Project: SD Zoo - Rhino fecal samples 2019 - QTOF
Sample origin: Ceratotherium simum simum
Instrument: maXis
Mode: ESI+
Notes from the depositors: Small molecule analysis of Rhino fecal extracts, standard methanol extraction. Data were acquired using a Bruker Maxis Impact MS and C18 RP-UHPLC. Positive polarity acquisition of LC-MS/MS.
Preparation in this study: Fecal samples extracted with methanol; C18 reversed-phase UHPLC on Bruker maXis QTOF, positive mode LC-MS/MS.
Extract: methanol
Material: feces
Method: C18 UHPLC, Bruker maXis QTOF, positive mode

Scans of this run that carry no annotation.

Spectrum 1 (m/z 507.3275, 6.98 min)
507.329 (100)
184.074 (6)
104.108 (5)
123.043 (5)
175.029 (3)
155.066 (3)
159.118 (2)
157.019 (2)
253.112 (2)
251.131 (2)
164.077 (2)
339.282 (2)
243.125 (2)
107.087 (2)
221.112 (2)
215.092 (2)
235.133 (2)
145.101 (2)
505.310 (2)
121.066 (2)
123.080 (2)
119.085 (2)
379.172 (2)
421.224 (2)

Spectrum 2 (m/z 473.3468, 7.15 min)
473.345 (100)
123.041 (12)
111.082 (7)
193.083 (6)
209.077 (6)
154.086 (5)
137.096 (5)
255.122 (5)
175.154 (5)
311.146 (5)
187.091 (4)
109.101 (4)
145.103 (4)
181.086 (4)
223.095 (4)
101.059 (4)
271.119 (4)
195.098 (3)
97.067 (3)
105.073 (3)
137.056 (3)
95.084 (3)
471.257 (3)
379.224 (3)
135.119 (3)
165.050 (3)

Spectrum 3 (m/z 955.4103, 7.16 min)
955.409 (100)
794.326 (3)
211.094 (3)
181.082 (2)
953.452 (2)
251.126 (2)
137.054 (2)
367.175 (2)
223.094 (2)
123.042 (2)
535.272 (2)
580.230 (2)
415.197 (1)
234.110 (1)
423.240 (1)

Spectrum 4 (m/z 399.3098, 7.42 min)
399.311 (100)
209.078 (16)
147.118 (7)
159.117 (6)
123.042 (6)
177.128 (6)
163.111 (5)
195.098 (5)
137.133 (5)
137.057 (5)
207.101 (5)
123.080 (5)
191.178 (5)
197.076 (4)
153.050 (4)
159.047 (4)
161.098 (4)
107.086 (4)
235.100 (4)
287.129 (4)

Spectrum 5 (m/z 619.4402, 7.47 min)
619.440 (100)
540.007 (54)
558.016 (20)
477.991 (20)
475.992 (16)
393.973 (12)
455.988 (9)
351.960 (7)
413.973 (7)
123.041 (7)
331.953 (6)
125.992 (5)
289.945 (5)
415.966 (5)
395.968 (4)
311.955 (4)
540.999 (4)
478.972 (4)
329.157 (4)
181.081 (3)
208.965 (3)
559.007 (3)
137.059 (3)
496.003 (3)
307.118 (3)
281.135 (3)
271.117 (3)
291.941 (3)
168.001 (2)
617.315 (2)
267.116 (2)
251.128 (2)
457.987 (2)
274.929 (2)
411.981 (2)
211.098 (2)

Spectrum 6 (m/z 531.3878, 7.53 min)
531.388 (100)
123.042 (16)
137.057 (12)
255.123 (8)
197.080 (7)
181.083 (7)
195.099 (6)
193.082 (6)
209.075 (5)
237.112 (5)
329.159 (5)
211.094 (5)
251.128 (5)
341.161 (4)
267.122 (4)
269.138 (4)
309.168 (3)
307.148 (3)
141.090 (3)
529.417 (3)
285.132 (3)
293.135 (3)
163.073 (3)
151.074 (3)
253.106 (3)
177.090 (3)
136.050 (2)
223.094 (2)
239.125 (2)
343.173 (2)
295.156 (2)
225.109 (2)
141.054 (2)
235.130 (2)
263.093 (2)

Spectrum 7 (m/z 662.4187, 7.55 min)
662.418 (100)
589.358 (36)
476.273 (18)
590.359 (14)
462.260 (10)
222.111 (6)
548.338 (6)
181.084 (5)
123.043 (5)
534.314 (4)
209.079 (4)
377.201 (4)
349.216 (3)
591.368 (3)
477.280 (3)
295.150 (3)
137.059 (3)
255.120 (3)
543.345 (3)
605.350 (3)
535.321 (3)
277.151 (3)
183.062 (3)
463.269 (3)
549.324 (3)
335.201 (3)
197.080 (3)
435.250 (3)
363.188 (3)
265.135 (3)
211.094 (3)
263.132 (2)
253.141 (2)
659.325 (2)
223.095 (2)
150.052 (2)

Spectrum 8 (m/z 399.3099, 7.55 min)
399.309 (100)
123.041 (12)
197.079 (10)
255.209 (10)
209.079 (9)
147.118 (8)
273.222 (7)
123.119 (6)
121.103 (6)
123.082 (6)
113.061 (6)
255.120 (6)
159.116 (5)
121.061 (5)
137.057 (5)
181.086 (5)
179.070 (5)
195.099 (5)
219.172 (5)
287.121 (5)
95.048 (4)
271.116 (4)
109.101 (4)
179.107 (4)
160.120 (4)
95.087 (4)
169.102 (4)
209.123 (4)
165.093 (4)
223.094 (4)
183.063 (3)
163.071 (3)
93.070 (3)
99.046 (3)
111.046 (3)
397.206 (3)

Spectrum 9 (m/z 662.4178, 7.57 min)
662.419 (100)
589.359 (48)
476.273 (20)
590.361 (17)
462.259 (11)
477.279 (10)
137.058 (7)
123.041 (7)
534.320 (6)
548.334 (6)
193.084 (6)
329.157 (5)
223.093 (5)
591.372 (5)
349.209 (5)
255.123 (5)
197.077 (5)
195.103 (4)
221.114 (4)
263.143 (4)
209.078 (4)
222.111 (4)
235.132 (3)
335.200 (3)
237.113 (3)
363.185 (3)
377.199 (3)
183.064 (3)
123.081 (3)
407.213 (3)
211.098 (3)
97.065 (3)
535.324 (3)
181.085 (3)
163.153 (3)
365.188 (3)

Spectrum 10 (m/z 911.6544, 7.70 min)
396.289 (100)
509.369 (68)
594.424 (63)
663.444 (28)
595.425 (26)
397.290 (26)
268.229 (23)
776.529 (22)
510.373 (19)
681.452 (13)
101.071 (12)
777.534 (12)
396.220 (10)
123.044 (7)
327.202 (7)
237.110 (6)
664.454 (6)
682.460 (5)
242.148 (5)
181.085 (4)
596.434 (4)
193.086 (4)
240.232 (4)
461.237 (4)
511.383 (4)
665.456 (4)
459.227 (4)
214.158 (3)
425.214 (3)
209.077 (3)
367.173 (3)
223.094 (3)
325.167 (3)
441.222 (3)
193.123 (3)
329.159 (3)

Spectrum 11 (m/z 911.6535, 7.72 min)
396.288 (100)
594.420 (73)
509.370 (48)
397.293 (31)
663.442 (28)
595.427 (23)
510.369 (23)
255.119 (21)
123.042 (16)
101.071 (15)
777.543 (14)
776.535 (13)
267.118 (11)
195.097 (11)
909.603 (10)
409.186 (9)
123.078 (8)
295.143 (8)
457.208 (8)
909.537 (8)
909.478 (8)
137.056 (8)
309.171 (7)
279.121 (7)
177.089 (7)
268.217 (7)
240.234 (7)
516.381 (6)
283.110 (6)
517.262 (6)
459.221 (6)
461.242 (6)
237.110 (6)
111.080 (6)
665.446 (6)
271.110 (6)

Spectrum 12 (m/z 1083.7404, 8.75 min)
1083.741 (100)
311.144 (2)
305.142 (2)
237.109 (2)
123.039 (1)
1026.713 (1)
285.127 (1)
267.122 (1)
1081.681 (1)
639.447 (1)
211.095 (1)
255.126 (1)
1025.702 (1)
1081.568 (1)
295.153 (1)
309.177 (1)
544.253 (1)
279.159 (1)
371.170 (1)
293.132 (1)
325.162 (1)
360.059 (1)
557.287 (1)
99.045 (1)
533.259 (1)
137.058 (1)
477.223 (1)

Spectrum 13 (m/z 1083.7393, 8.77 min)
1083.739 (100)
1025.694 (2)
137.059 (2)
123.041 (1)
211.093 (1)
253.100 (1)
271.111 (1)
353.169 (1)
1081.745 (1)
515.253 (1)
197.077 (1)
255.127 (1)
279.117 (1)
385.190 (1)
441.384 (1)
1081.528 (1)
239.090 (1)
181.087 (1)
237.107 (1)
309.165 (1)
295.155 (1)
167.068 (1)
487.210 (1)
555.279 (1)
209.078 (1)
645.302 (1)
511.249 (1)
605.272 (1)

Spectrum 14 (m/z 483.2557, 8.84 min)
481.367 (100)
123.041 (25)
237.111 (20)
169.049 (19)
181.084 (18)
223.094 (14)
480.352 (11)
195.096 (10)
279.124 (10)
481.310 (9)
251.126 (9)
235.128 (9)
351.175 (9)
295.151 (9)
209.078 (8)
121.062 (8)
209.116 (8)
483.262 (8)
481.232 (7)
221.118 (7)
137.059 (7)
253.147 (7)
251.087 (7)
481.275 (7)
349.157 (7)
163.073 (6)
353.195 (6)
197.079 (6)
255.118 (6)
179.104 (6)
165.056 (6)
95.085 (6)
183.064 (6)
363.177 (6)
191.176 (6)
177.089 (5)

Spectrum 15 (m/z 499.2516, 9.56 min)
123.042 (100)
237.108 (60)
255.121 (56)
195.100 (50)
181.083 (46)
197.078 (43)
179.070 (40)
497.267 (39)
209.078 (35)
137.057 (35)
183.063 (34)
193.086 (32)
251.124 (29)
309.167 (29)
295.152 (27)
499.246 (27)
223.093 (25)
253.102 (24)
267.120 (21)
253.141 (21)
123.080 (20)
177.088 (20)
235.129 (19)
221.115 (17)
237.145 (16)
251.089 (16)
239.128 (15)
311.149 (15)
283.118 (15)
151.075 (15)
369.186 (15)
163.074 (15)
225.073 (14)
121.061 (13)
239.088 (13)
211.093 (13)

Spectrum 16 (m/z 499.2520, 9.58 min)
123.042 (100)
195.099 (63)
181.084 (63)
179.068 (54)
237.109 (53)
137.058 (39)
295.154 (33)
255.120 (33)
235.131 (32)
223.095 (31)
267.125 (27)
179.106 (27)
193.084 (26)
309.167 (26)
177.089 (24)
211.095 (24)
165.053 (24)
197.078 (23)
497.270 (23)
209.079 (23)
499.249 (23)
251.126 (22)
123.078 (20)
369.191 (19)
121.062 (19)
221.115 (17)
367.175 (17)
95.043 (16)
205.086 (16)
253.140 (16)
497.231 (16)
237.147 (16)
135.080 (16)
163.072 (15)
297.129 (14)
323.149 (14)

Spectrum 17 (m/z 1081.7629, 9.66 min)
1081.764 (100)
197.079 (4)
137.054 (3)
123.041 (3)
253.104 (2)
281.096 (2)
327.143 (1)
295.147 (1)
561.263 (1)
573.296 (1)
237.115 (1)
193.086 (1)
631.292 (1)
313.160 (1)
207.099 (1)
385.185 (1)
111.080 (1)
603.343 (1)
595.273 (1)
499.256 (1)
531.245 (1)
1079.759 (1)
413.179 (1)
541.267 (1)
225.111 (1)
265.091 (1)
335.177 (1)
139.077 (1)
255.121 (1)
555.288 (1)

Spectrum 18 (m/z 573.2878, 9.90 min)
123.042 (100)
181.083 (67)
237.109 (58)
197.078 (52)
255.121 (44)
329.157 (42)
195.099 (40)
137.059 (34)
251.126 (34)
295.150 (32)
571.459 (31)
269.134 (31)
311.146 (31)
179.070 (30)
573.290 (29)
211.092 (27)
209.079 (27)
267.124 (26)
221.115 (25)
177.091 (24)
193.084 (23)
253.141 (22)
313.160 (22)
183.062 (22)
179.104 (20)
309.131 (19)
165.052 (19)
235.129 (17)
325.165 (17)
571.311 (17)
239.089 (16)
138.064 (16)
383.200 (15)
327.136 (15)
293.135 (14)
297.168 (14)

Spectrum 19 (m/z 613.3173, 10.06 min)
123.042 (100)
137.057 (60)
329.156 (59)
181.084 (55)
237.109 (54)
197.077 (48)
295.151 (39)
255.120 (39)
313.160 (35)
183.066 (35)
223.095 (35)
611.301 (35)
251.123 (33)
311.145 (31)
323.146 (31)
195.100 (30)
193.084 (29)
209.079 (27)
351.175 (26)
211.093 (25)
367.173 (25)
369.186 (25)
179.069 (24)
253.145 (23)
267.121 (21)
163.071 (21)
293.138 (21)
239.091 (21)
165.054 (20)
325.164 (20)
235.131 (20)
337.161 (19)
309.129 (19)
253.103 (17)
353.200 (17)
221.116 (17)

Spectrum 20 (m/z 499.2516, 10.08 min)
123.042 (100)
181.083 (91)
237.111 (91)
197.079 (55)
195.100 (53)
255.119 (50)
223.094 (44)
179.069 (41)
309.167 (40)
137.056 (39)
251.127 (38)
209.078 (37)
121.063 (35)
499.253 (34)
253.142 (33)
253.105 (32)
295.150 (31)
369.192 (31)
497.272 (30)
179.106 (29)
177.089 (29)
235.132 (28)
163.073 (27)
267.122 (26)
311.146 (25)
183.063 (25)
293.140 (24)
207.100 (24)
279.158 (23)
139.075 (19)
193.083 (18)
281.133 (18)
239.090 (18)
351.177 (17)
153.090 (16)
296.151 (16)

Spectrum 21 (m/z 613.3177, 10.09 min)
123.043 (100)
197.079 (69)
329.161 (60)
237.110 (54)
181.083 (51)
255.119 (50)
295.153 (46)
137.058 (41)
209.080 (38)
223.095 (36)
313.165 (33)
293.139 (29)
195.102 (29)
121.062 (27)
367.176 (26)
311.148 (26)
251.129 (25)
611.301 (25)
267.122 (24)
193.084 (23)
323.147 (23)
179.068 (23)
235.130 (23)
221.115 (23)
253.142 (22)
325.161 (22)
163.073 (21)
183.063 (21)
341.160 (20)
269.135 (20)
253.106 (20)
277.142 (20)
369.184 (19)
249.111 (19)
293.172 (19)
309.170 (19)

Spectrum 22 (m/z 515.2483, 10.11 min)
123.042 (100)
255.121 (73)
237.110 (57)
197.079 (55)
137.057 (53)
209.079 (46)
295.151 (40)
325.162 (37)
165.053 (36)
195.099 (33)
179.068 (33)
181.083 (32)
251.126 (29)
513.272 (26)
193.083 (25)
211.096 (25)
239.090 (22)
177.089 (22)
253.104 (22)
235.131 (22)
267.121 (20)
121.062 (20)
329.163 (20)
183.062 (20)
515.253 (20)
223.095 (18)
153.053 (18)
311.150 (17)
383.206 (16)
253.142 (16)
265.143 (16)
283.116 (15)
313.165 (15)
179.103 (13)
265.107 (13)
279.155 (12)

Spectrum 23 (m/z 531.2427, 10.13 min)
123.041 (100)
137.057 (77)
197.080 (71)
255.122 (63)
181.086 (50)
209.079 (44)
529.455 (42)
179.068 (40)
193.085 (37)
183.064 (32)
237.109 (32)
195.097 (32)
251.126 (31)
269.136 (30)
267.121 (29)
165.051 (29)
121.063 (28)
211.093 (28)
271.116 (27)
329.160 (26)
221.115 (23)
223.095 (20)
139.074 (18)
529.376 (18)
235.131 (17)
529.298 (17)
325.163 (16)
339.180 (16)
251.089 (15)
155.071 (14)
281.137 (13)
151.075 (13)
207.099 (13)
253.107 (13)
182.084 (13)
529.257 (13)

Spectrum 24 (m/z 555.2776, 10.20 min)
123.041 (100)
181.083 (60)
237.110 (58)
223.096 (47)
295.152 (47)
197.079 (46)
137.057 (45)
193.084 (45)
251.126 (43)
553.292 (36)
311.147 (36)
209.078 (35)
177.087 (35)
195.100 (35)
165.051 (30)
555.282 (29)
309.133 (28)
552.636 (28)
267.121 (26)
179.104 (26)
239.088 (25)
293.138 (24)
221.115 (23)
295.115 (23)
163.073 (23)
249.109 (22)
269.137 (22)
121.062 (22)
235.130 (22)
309.169 (22)
351.178 (21)
279.122 (21)
253.104 (20)
253.141 (20)
179.068 (19)
183.063 (19)

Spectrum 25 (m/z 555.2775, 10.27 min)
123.042 (100)
181.084 (76)
197.079 (54)
237.112 (53)
267.120 (43)
295.152 (37)
209.078 (37)
195.098 (35)
223.095 (34)
251.126 (34)
255.121 (34)
253.107 (32)
137.057 (32)
193.085 (32)
553.326 (31)
163.073 (31)
311.147 (30)
235.133 (30)
553.276 (27)
221.117 (25)
277.143 (22)
555.284 (22)
269.138 (21)
179.068 (20)
253.140 (20)
323.147 (19)
351.176 (19)
552.638 (18)
309.135 (18)
307.150 (18)
179.106 (18)
367.210 (17)
367.181 (16)
239.126 (16)
295.118 (15)
425.214 (15)

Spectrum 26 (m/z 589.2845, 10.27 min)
123.042 (100)
329.156 (60)
255.120 (50)
137.057 (48)
181.084 (42)
211.094 (42)
197.078 (41)
195.099 (40)
209.080 (38)
237.110 (34)
251.125 (30)
587.445 (30)
193.084 (30)
311.151 (30)
325.166 (26)
313.160 (24)
179.069 (22)
139.072 (21)
295.152 (21)
183.062 (20)
267.120 (20)
269.138 (19)
587.307 (19)
179.105 (17)
327.178 (17)
182.090 (16)
327.146 (16)
123.077 (16)
293.138 (15)
225.109 (15)
237.147 (15)
399.201 (15)
341.159 (15)
587.389 (14)
459.219 (14)
253.103 (14)

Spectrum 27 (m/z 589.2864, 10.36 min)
123.042 (100)
197.080 (57)
255.123 (46)
195.100 (43)
137.057 (38)
181.083 (36)
329.155 (34)
237.112 (29)
223.092 (29)
209.080 (28)
295.152 (27)
311.148 (27)
587.498 (26)
587.451 (24)
193.083 (23)
183.063 (22)
211.094 (21)
253.104 (21)
177.087 (20)
587.544 (18)
197.116 (18)
267.123 (18)
179.068 (17)
327.139 (17)
221.116 (16)
341.156 (16)
587.303 (15)
587.394 (15)
309.173 (14)
153.053 (14)
121.063 (14)
251.126 (13)
587.339 (13)
313.163 (13)
269.139 (13)
139.074 (12)

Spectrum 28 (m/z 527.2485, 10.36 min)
123.042 (100)
209.079 (65)
137.059 (58)
237.111 (52)
181.084 (40)
267.121 (39)
223.096 (37)
195.099 (35)
197.079 (33)
525.266 (30)
295.153 (29)
325.161 (25)
193.082 (25)
239.088 (23)
207.101 (23)
163.073 (23)
121.061 (22)
221.117 (22)
165.053 (21)
283.119 (20)
164.083 (20)
527.250 (19)
253.103 (19)
251.126 (18)
179.069 (18)
235.131 (18)
151.074 (18)
113.062 (18)
399.206 (17)
183.059 (16)
281.101 (15)
211.093 (15)
255.118 (15)
281.136 (15)
239.125 (14)
177.091 (14)

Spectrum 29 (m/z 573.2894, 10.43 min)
571.504 (100)
123.043 (96)
181.083 (58)
329.157 (56)
137.057 (48)
195.099 (47)
237.111 (46)
197.081 (43)
295.154 (38)
573.293 (37)
255.122 (32)
267.122 (31)
313.163 (31)
269.136 (30)
251.129 (29)
253.141 (24)
193.084 (24)
211.094 (22)
311.148 (22)
209.076 (21)
223.094 (20)
177.089 (19)
281.139 (18)
571.264 (17)
235.133 (17)
183.060 (16)
163.076 (16)
253.105 (16)
239.125 (16)
571.305 (16)
283.112 (15)
179.068 (15)
139.074 (15)
291.159 (14)
571.431 (14)
369.188 (14)

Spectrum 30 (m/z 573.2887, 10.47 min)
571.506 (100)
181.085 (72)
123.042 (63)
255.121 (61)
197.079 (52)
195.100 (37)
183.063 (33)
329.156 (32)
295.152 (31)
251.128 (30)
237.110 (30)
179.067 (29)
311.147 (29)
209.082 (27)
137.057 (25)
267.123 (23)
313.162 (23)
571.299 (21)
571.276 (21)
193.085 (20)
253.106 (20)
325.164 (19)
269.135 (19)
223.095 (17)
179.104 (17)
211.096 (17)
369.190 (16)
323.148 (15)
573.288 (15)
571.358 (15)
153.051 (14)
235.131 (14)
221.116 (14)
196.107 (14)
121.063 (14)
309.167 (14)
